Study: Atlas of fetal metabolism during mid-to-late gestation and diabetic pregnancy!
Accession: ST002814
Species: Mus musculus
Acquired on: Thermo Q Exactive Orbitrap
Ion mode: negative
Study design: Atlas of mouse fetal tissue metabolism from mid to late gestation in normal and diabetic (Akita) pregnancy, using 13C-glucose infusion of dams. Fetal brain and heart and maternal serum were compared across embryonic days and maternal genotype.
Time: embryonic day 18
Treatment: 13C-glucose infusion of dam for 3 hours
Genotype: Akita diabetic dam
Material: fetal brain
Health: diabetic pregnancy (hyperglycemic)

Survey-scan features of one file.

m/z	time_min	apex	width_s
172.097	1.99	4.1e5	12
159.065	1.99	4.0e5	12
173.081	1.99	2.5e5	12
145.049	2.04	2.6e5	35
103.039	2.10	9.3e5	25
101.059	2.10	7.4e5	66
190.053	2.10	4.0e5	28
172.990	2.10	2.7e5	19
148.999	2.20	1.4e6	19
166.053	2.25	3.3e6	279
134.046	2.31	3.3e5	41
121.028	2.36	1.1e7	38
117.054	2.36	7.1e5	44
241.082	2.46	2.5e5	35
125.034	2.52	8.5e5	35
182.963	2.57	1.7e7	26
194.012	2.68	4.2e5	38
87.044	2.73	2.6e5	54
172.957	2.84	3.0e5	89
162.022	2.94	3.3e5	38
204.065	3.05	2.9e5	35
111.019	3.21	1.9e6	19
218.102	3.32	6.6e6	54
94.979	3.32	1.7e6	92
437.213	3.32	3.1e5	32
130.049	3.58	5.2e5	44
164.001	3.58	3.9e5	32
117.018	3.64	3.8e5	102
385.128	3.64	3.5e5	25
356.028	3.69	8.9e5	22
190.071	3.69	4.1e5	48
134.046	3.69	3.0e5	51
166.017	3.74	8.9e6	41
89.023	3.80	3.5e6	10
92.033	3.80	7.4e5	13
181.049	3.85	1.5e6	32
112.050	3.85	3.1e5	38
89.023	3.90	4.1e7	10
160.060	3.90	6.7e5	38
89.032	3.95	9.9e5	13
89.046	3.95	9.3e5	16
89.020	3.95	5.8e5	26
196.027	3.95	3.4e5	41
89.010	3.95	2.8e5	22
164.070	4.01	5.5e6	22
410.086	4.01	2.1e6	26
89.015	4.01	1.1e6	16
89.045	4.01	8.8e5	16
89.017	4.01	2.9e5	29
89.000	4.06	1.8e6	16
89.032	4.06	1.7e6	22
189.047	4.06	7.4e5	32
189.054	4.06	5.7e5	22
408.140	4.06	5.7e5	25
89.027	4.06	4.0e5	29
92.044	4.06	3.4e5	13
90.026	4.11	1.7e7	19
187.041	4.11	5.3e6	25
190.051	4.11	2.6e6	22
89.014	4.11	2.0e6	16
89.045	4.11	1.6e6	22
103.039	4.11	1.6e6	41
89.033	4.11	1.4e6	13
186.044	4.11	1.3e6	22
188.044	4.11	1.3e6	22
89.026	4.11	1.0e6	25
89.012	4.11	5.2e5	29
92.009	4.11	4.4e5	16
92.056	4.11	4.2e5	22
89.035	4.11	3.7e5	13
265.043	4.11	3.3e5	35
341.078	4.11	2.6e5	29
221.011	4.11	2.5e5	22
193.061	4.11	2.5e5	32
89.023	4.17	1.5e8	13
92.033	4.17	3.8e7	13
111.019	4.17	9.0e6	38
243.061	4.17	1.9e6	38
245.077	4.17	4.1e5	32
487.130	4.17	3.4e5	26
404.130	4.17	2.4e5	29
135.065	4.22	4.4e5	32
433.072	4.22	4.0e5	38
89.023	4.27	1.1e8	13
92.033	4.32	2.7e7	19
379.100	4.32	3.3e5	22
279.038	4.32	2.4e5	35
135.030	4.38	2.1e6	38
89.031	4.38	5.9e5	16
91.039	4.38	4.6e5	32
89.001	4.43	9.2e5	13
396.070	4.43	8.7e5	19
374.156	4.43	2.4e5	19
152.001	4.49	3.2e6	29
372.104	4.49	4.3e5	22
89.046	4.49	3.6e5	22
119.033	4.49	3.3e5	54
306.057	4.54	2.2e6	16
217.082	4.54	7.1e5	35
193.070	4.54	5.7e5	32
